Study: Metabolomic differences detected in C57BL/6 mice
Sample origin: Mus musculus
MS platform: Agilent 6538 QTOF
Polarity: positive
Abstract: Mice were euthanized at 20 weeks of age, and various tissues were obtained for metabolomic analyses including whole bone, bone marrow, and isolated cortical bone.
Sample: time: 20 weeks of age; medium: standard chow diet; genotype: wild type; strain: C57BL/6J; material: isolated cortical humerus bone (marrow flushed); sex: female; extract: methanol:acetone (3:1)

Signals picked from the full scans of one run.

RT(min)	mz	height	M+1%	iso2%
3.16	481.253	1.4e6	21	4
3.16	497.230	5.2e5	22	11
3.16	549.241	2.9e4	-	-
3.16	234.976	2.2e4	-	-
3.18	542.327	1.5e4	-	-
3.32	566.325	2.9e4	71	-
3.32	574.315	2.4e4	66	-
3.34	103.952	2.0e5	-	-
3.34	242.922	1.5e4	-	-
3.34	158.959	1.3e4	-	-
3.36	105.951	9.5e4	-	-
3.36	226.948	4.6e4	5	-
3.36	550.318	1.3e4	54	-
3.36	542.829	1.1e4	-	-
3.36	588.343	1.1e4	-	-
3.39	525.277	1.0e6	24	5
3.39	541.259	4.5e5	23	12
3.39	593.272	3.9e4	29	-
3.39	520.323	2.9e4	26	-
3.41	156.135	4.7e4	9	-
3.41	152.055	2.5e4	11	-
3.41	217.051	1.5e4	-	-
3.41	328.059	1.4e4	-	-
3.41	548.353	1.3e4	-	-
3.43	138.126	3.0e5	11	-
3.43	142.119	3.0e4	13	-
3.43	148.110	3.0e4	16	-
3.43	121.098	2.6e4	-	-
3.43	306.078	1.6e4	-	-
3.43	564.341	1.2e4	61	-
3.45	108.077	7.1e4	11	-
3.45	150.123	3.8e4	14	-
3.45	216.918	3.3e4	-	-
3.48	162.123	2.1e4	-	-
3.48	206.890	1.4e4	-	-
3.50	214.136	1.8e5	11	-
3.50	256.818	1.5e4	-	-
3.50	154.120	1.2e4	-	-
3.52	192.155	8.2e4	11	-
3.52	174.143	4.5e4	-	-
